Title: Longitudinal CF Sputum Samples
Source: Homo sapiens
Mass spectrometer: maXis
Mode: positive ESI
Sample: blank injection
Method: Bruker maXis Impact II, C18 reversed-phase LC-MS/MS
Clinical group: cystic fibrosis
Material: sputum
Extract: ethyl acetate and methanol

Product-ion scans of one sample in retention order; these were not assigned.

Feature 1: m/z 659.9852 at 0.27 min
<mz_values>136.059 216.156 274.953 332.846 366.033 387.926 414.852 536.086 548.853 659.988</mz_values>
<intensity_values>42 35 65 42 31 40 52 48 63 1000</intensity_values>

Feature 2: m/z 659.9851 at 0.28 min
<mz_values>156.034 372.966 387.960 398.873 412.097 443.963 491.884 530.230 609.908 659.988</mz_values>
<intensity_values>74 95 95 103 112 87 120 95 91 1000</intensity_values>

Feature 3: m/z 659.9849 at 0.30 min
<mz_values>337.090 348.003 349.708 404.759 466.867 471.783 512.901 590.161 644.594 659.983</mz_values>
<intensity_values>111 120 173 120 129 178 107 129 133 1000</intensity_values>

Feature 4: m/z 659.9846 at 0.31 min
<mz_values>206.972 300.914 342.962 476.869 530.781 530.855 535.064 555.398 627.887 659.986</mz_values>
<intensity_values>108 172 133 128 163 113 167 261 163 1000</intensity_values>

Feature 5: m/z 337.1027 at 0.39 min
<mz_values>136.988 176.998 230.870 253.010 257.253 259.023 293.982 318.111 329.939 337.104</mz_values>
<intensity_values>103 99 85 121 121 108 148 85 85 1000</intensity_values>

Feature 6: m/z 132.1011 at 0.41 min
<mz_values>86.094 88.093 90.904 98.008 108.957 113.961 117.996 132.103</mz_values>
<intensity_values>659 55 88 48 209 176 66 1000</intensity_values>

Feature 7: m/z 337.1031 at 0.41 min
<mz_values>151.065 161.099 163.075 205.016 241.099 275.917 277.176 293.971 331.220 337.106</mz_values>
<intensity_values>57 70 80 110 84 87 74 37 77 1000</intensity_values>

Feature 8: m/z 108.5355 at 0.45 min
<mz_values>86.002 87.004 89.939 96.009 97.027</mz_values>
<intensity_values>370 456 630 1000 630</intensity_values>

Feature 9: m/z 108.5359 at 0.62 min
<mz_values>87.002 96.014 97.514 98.512 98.800 98.862 100.401 106.520</mz_values>
<intensity_values>171 162 125 1000 71 46 79 117</intensity_values>

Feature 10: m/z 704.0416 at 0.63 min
<mz_values>215.033 281.194 315.656 356.353 555.146 602.034 603.033 644.012 645.012 671.830</mz_values>
<intensity_values>87 87 80 95 131 120 87 1000 207 84</intensity_values>

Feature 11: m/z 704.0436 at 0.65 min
<mz_values>284.938 313.207 328.323 373.947 429.862 441.938 564.859 582.022 644.011 645.014</mz_values>
<intensity_values>116 100 145 100 108 116 83 216 1000 203</intensity_values>

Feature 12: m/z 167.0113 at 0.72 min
<mz_values>84.961 102.968 120.080 120.983 121.086 131.049 139.977 143.995 144.991 162.008</mz_values>
<intensity_values>203 199 1000 92 133 89 92 96 114 328</intensity_values>

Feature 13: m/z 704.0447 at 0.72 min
<mz_values>301.038 323.945 382.872 408.831 478.767 482.934 543.930 644.012 645.028 662.024</mz_values>
<intensity_values>55 61 66 46 59 46 46 1000 101 46</intensity_values>

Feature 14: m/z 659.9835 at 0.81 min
<mz_values>125.992 284.897 324.877 364.835 365.852 486.459 569.956 578.481 641.116 659.982</mz_values>
<intensity_values>149 119 124 213 119 129 109 114 119 1000</intensity_values>

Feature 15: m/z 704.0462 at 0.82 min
<mz_values>80.946 390.757 477.848 480.365 496.888 572.016 643.868 644.009 644.088 645.013</mz_values>
<intensity_values>79 82 86 92 96 89 113 1000 103 250</intensity_values>

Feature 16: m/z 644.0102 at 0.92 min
<mz_values>197.008 250.050 389.209 419.045 460.809 601.387 617.973 622.040 641.507 644.009</mz_values>
<intensity_values>39 30 38 43 31 30 30 43 121 1000</intensity_values>

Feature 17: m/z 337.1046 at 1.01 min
<mz_values>168.944 201.014 227.204 275.127 295.943 309.003 310.945 321.240 334.901 337.104</mz_values>
<intensity_values>86 99 105 96 61 89 111 80 80 1000</intensity_values>

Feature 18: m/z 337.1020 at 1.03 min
<mz_values>165.161 168.864 169.018 273.015 294.818 295.988 309.897 314.949 329.848 337.104</mz_values>
<intensity_values>75 66 89 66 89 72 106 75 75 1000</intensity_values>

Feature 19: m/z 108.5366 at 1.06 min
<mz_values>77.999 82.995 85.009 87.003 96.011</mz_values>
<intensity_values>614 351 509 1000 930</intensity_values>

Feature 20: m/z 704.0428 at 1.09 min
<mz_values>84.085 210.943 315.199 393.803 407.406 530.789 565.313 644.011 644.107 645.013</mz_values>
<intensity_values>103 77 83 77 107 93 77 1000 107 260</intensity_values>

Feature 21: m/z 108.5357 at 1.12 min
<mz_values>87.001 90.948 95.012 96.011 105.014</mz_values>
<intensity_values>1000 168 224 288 224</intensity_values>

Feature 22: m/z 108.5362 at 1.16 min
<mz_values>87.004 89.507 96.007 98.511 105.013 106.516</mz_values>
<intensity_values>105 55 116 1000 42 63</intensity_values>

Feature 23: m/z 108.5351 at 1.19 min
<mz_values>87.003 90.950 94.998 96.010 97.022</mz_values>
<intensity_values>1000 510 451 529 451</intensity_values>

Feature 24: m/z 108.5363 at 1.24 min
<mz_values>87.003 96.009 98.511 107.019</mz_values>
<intensity_values>235 249 1000 109</intensity_values>

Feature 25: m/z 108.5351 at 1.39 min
<mz_values>87.004 95.011 96.010 99.941</mz_values>
<intensity_values>853 1000 912 794</intensity_values>

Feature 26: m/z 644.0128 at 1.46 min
<mz_values>192.868 301.023 440.891 443.808 468.948 474.853 552.969 616.304 641.022 644.014</mz_values>
<intensity_values>44 39 41 50 41 60 41 48 109 1000</intensity_values>

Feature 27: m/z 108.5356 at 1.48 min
<mz_values>87.001 92.049 96.008</mz_values>
<intensity_values>1000 230 973</intensity_values>

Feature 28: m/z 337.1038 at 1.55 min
<mz_values>86.042 190.861 198.946 205.068 251.940 317.996 329.059 333.943 335.220 337.108</mz_values>
<intensity_values>39 71 47 47 108 69 47 37 39 1000</intensity_values>

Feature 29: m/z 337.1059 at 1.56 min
<mz_values>215.920 219.934 277.206 294.937 296.999 313.937 316.897 319.132 331.219 337.104</mz_values>
<intensity_values>115 77 71 98 98 101 71 67 74 1000</intensity_values>

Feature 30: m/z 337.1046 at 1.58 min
<mz_values>102.083 133.087 179.106 209.075 237.941 247.049 296.128 308.869 329.922 337.107</mz_values>
<intensity_values>101 76 95 64 64 67 70 80 70 1000</intensity_values>
